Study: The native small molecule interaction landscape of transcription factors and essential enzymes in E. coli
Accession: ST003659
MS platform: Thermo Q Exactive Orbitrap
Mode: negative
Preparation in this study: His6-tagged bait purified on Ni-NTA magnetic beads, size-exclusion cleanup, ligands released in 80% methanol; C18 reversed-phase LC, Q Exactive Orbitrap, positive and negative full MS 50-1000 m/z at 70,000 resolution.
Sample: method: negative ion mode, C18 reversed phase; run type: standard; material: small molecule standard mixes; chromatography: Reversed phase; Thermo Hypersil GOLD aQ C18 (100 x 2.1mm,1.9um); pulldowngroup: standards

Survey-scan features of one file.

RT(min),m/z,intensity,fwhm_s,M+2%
5.88,666.828,7.3e4,12,-
5.88,367.321,6.0e4,9,-
5.90,341.181,1.1e5,7,-
5.90,459.122,8.4e4,4,-
5.90,281.029,6.2e4,28,-
5.90,722.766,6.0e4,8,-
5.90,497.845,5.9e4,10,-
5.90,604.858,5.5e4,8,-
5.90,465.233,4.6e4,10,-
5.91,662.832,9.5e4,102,-
5.91,471.139,6.4e4,6,-
5.91,822.696,5.4e4,6,-
5.93,439.379,8.7e4,16,-
5.94,679.811,8.1e4,48,-
5.94,654.809,7.2e4,46,-
5.96,750.759,7.3e4,51,-
5.96,392.933,6.3e4,13,-
5.96,806.718,5.6e4,9,-
5.96,168.962,5.4e4,8,-
5.96,298.246,5.2e4,13,-
5.98,182.945,5.5e4,6,-
5.99,307.910,7.3e4,92,-
5.99,441.834,5.7e4,4,-
5.99,334.994,5.4e4,8,-
6.01,505.833,1.0e5,56,-
6.01,583.824,1.0e5,87,-
6.01,635.819,8.9e4,74,-
6.01,424.843,8.7e4,69,-
6.01,736.780,5.9e4,12,-
6.01,563.798,4.9e4,15,-
6.02,688.775,7.6e4,58,-
6.02,437.363,7.0e4,16,-
6.02,624.762,6.9e4,7,-
6.02,304.774,6.4e4,10,-
6.02,223.976,6.3e4,60,-
6.02,456.924,6.3e4,7,-
6.02,506.857,6.1e4,10,-
6.02,276.961,5.6e4,5,-
6.04,454.861,9.5e4,107,-
6.04,383.353,6.6e4,8,-
6.04,546.816,6.2e4,13,-
6.04,231.985,5.7e4,14,-
6.05,360.942,7.4e4,137,-
6.05,516.860,5.3e4,22,-
6.07,383.316,6.3e4,7,-
6.07,448.345,6.2e4,6,-
6.07,281.029,4.9e4,12,-
6.08,442.861,8.5e4,136,-
6.10,455.373,1.0e5,15,-
6.10,376.865,6.7e4,8,-
6.10,508.873,5.6e4,7,-
6.11,508.856,1.0e5,149,-
6.11,302.952,7.1e4,90,-
6.13,417.195,7.8e4,4,-
6.13,591.830,5.6e4,19,-
6.15,512.823,1.0e5,82,-
6.15,850.691,8.3e4,29,-
6.15,341.269,6.5e4,8,-
6.16,448.843,8.8e4,22,-
6.18,489.827,7.3e4,13,-
6.18,167.034,7.3e4,17,-
6.18,175.967,7.0e4,46,-
6.19,672.796,9.5e4,94,-
6.19,762.775,8.4e4,56,-
6.19,470.904,8.0e4,49,-
6.19,575.852,6.4e4,7,-
6.19,568.822,6.3e4,9,-
6.19,309.910,6.1e4,59,-
6.19,666.828,5.8e4,15,-
6.19,234.981,5.2e4,5,-
6.21,341.196,6.1e4,24,-
6.21,488.900,5.6e4,6,-
6.22,424.885,1.0e5,109,-
6.22,600.861,6.1e4,18,-
6.22,910.720,6.0e4,15,-
6.24,850.690,5.9e4,8,-
6.24,462.865,5.5e4,11,-
6.24,393.899,4.9e4,9,-
6.25,706.769,7.0e4,15,-
6.25,397.332,6.5e4,5,-
6.25,159.981,5.6e4,14,-
6.25,540.846,5.0e4,5,-
6.27,668.790,9.5e4,61,-
6.27,746.797,7.3e4,20,-
6.27,289.086,6.3e4,11,-
6.27,542.837,6.2e4,13,-
6.27,263.943,5.6e4,9,-
6.27,684.766,4.8e4,8,-
6.29,652.813,9.9e4,130,-
6.29,524.850,9.4e4,83,-
6.29,503.862,7.1e4,69,-
6.29,782.769,5.7e4,23,-
6.30,382.927,7.7e4,8,-
6.30,371.872,6.1e4,10,-
6.30,247.962,5.0e4,5,-
6.32,312.904,9.5e4,132,-
6.32,516.896,6.4e4,15,-
6.32,436.899,6.0e4,15,-
6.32,194.981,5.7e4,22,-
6.33,353.306,7.6e4,13,-
6.33,345.155,6.9e4,19,-
6.33,355.321,5.8e4,9,-
6.35,834.713,7.7e4,68,-
6.35,792.789,5.5e4,9,-
6.35,628.808,5.5e4,8,-
6.36,780.753,9.5e4,45,-
6.36,202.989,6.4e4,58,-
6.36,185.154,5.4e4,12,-
6.38,468.858,1.1e5,130,-
6.38,456.924,6.3e4,6,-
6.38,522.834,6.1e4,21,-
6.39,514.863,9.1e4,108,-
6.39,560.849,7.9e4,64,-
6.39,810.766,6.1e4,5,-
6.41,409.368,8.2e4,7,-
6.44,476.879,6.1e4,9,-
6.46,506.857,7.6e4,34,-
6.46,489.270,6.9e4,7,-
6.47,603.131,1.1e5,5,-
6.47,709.104,9.6e4,6,-
6.47,437.200,9.5e4,5,-
6.47,793.056,9.4e4,6,-
6.47,375.162,9.1e4,6,-
6.47,425.400,9.0e4,6,-
6.47,713.092,7.9e4,5,-
6.47,701.063,7.5e4,6,-
6.47,343.215,6.6e4,6,-
6.49,423.234,1.1e5,7,-
6.49,425.183,1.0e5,8,-
6.49,759.086,9.9e4,5,-
6.49,419.193,7.4e4,19,-
6.49,549.152,7.0e4,7,-
6.50,385.296,1.0e5,42,-
6.50,433.210,8.3e4,7,-
6.50,375.202,7.4e4,14,-
6.52,253.050,5.8e4,15,-
6.53,385.314,1.1e5,41,-
6.53,350.887,9.4e4,27,-
6.53,487.883,8.1e4,75,-
6.53,377.272,7.3e4,31,-
6.53,505.264,6.6e4,5,-
6.53,159.981,6.4e4,22,-
6.55,665.201,8.6e4,44,-
6.55,292.938,8.3e4,130,-
6.55,479.410,7.7e4,17,-
6.55,478.842,7.5e4,9,-
6.55,202.989,6.3e4,10,-
6.56,574.810,7.8e4,21,-
6.56,525.186,6.8e4,5,-
6.56,470.904,6.1e4,17,-
6.56,257.139,5.8e4,9,-
6.58,302.952,6.3e4,11,-
6.60,395.228,1.0e5,9,-
6.60,367.321,6.5e4,4,-
6.60,537.837,6.3e4,12,-
6.60,552.865,5.4e4,6,-
6.61,570.819,9.1e4,67,-
6.61,185.154,6.3e4,8,-
6.61,433.846,6.0e4,7,-
6.63,445.243,6.3e4,7,-
6.63,279.163,6.2e4,6,-
6.63,155.070,6.0e4,14,-
6.66,439.415,7.6e4,9,-
6.67,720.787,8.1e4,6,-
6.67,516.896,7.3e4,7,-
6.67,503.862,7.2e4,17,-
6.67,650.850,6.9e4,13,-
6.67,508.874,5.4e4,6,-
6.69,355.285,8.7e4,21,-
6.69,347.171,6.7e4,13,-
6.72,594.806,5.4e4,7,-
6.73,668.790,8.2e4,26,-
6.73,529.268,7.4e4,20,-
6.73,442.861,7.0e4,17,-
6.73,584.799,6.9e4,6,-
6.73,704.805,6.8e4,8,-
6.73,226.985,5.9e4,21,-
6.75,391.288,1.0e5,26,-
6.75,456.924,7.6e4,24,-
6.75,624.798,7.6e4,19,-
6.75,439.379,6.3e4,12,-
6.75,562.848,5.8e4,7,-
6.77,453.297,1.0e5,32,-
6.77,489.270,6.3e4,11,-
6.77,252.916,6.0e4,13,-
6.77,417.213,5.9e4,8,-
6.77,436.874,4.9e4,7,-
6.78,600.814,7.8e4,64,-
6.78,346.998,5.6e4,5,-
6.80,521.261,7.5e4,33,-
6.81,298.942,6.4e4,9,-
6.83,567.462,5.7e4,12,-
6.86,433.847,5.9e4,4,-
6.88,544.856,1.0e5,149,-
6.91,442.895,7.8e4,12,-
6.91,524.848,7.7e4,8,-
6.91,516.861,7.1e4,13,-
6.91,560.871,6.7e4,8,-
6.91,494.860,5.8e4,6,-
6.92,278.950,6.3e4,16,-
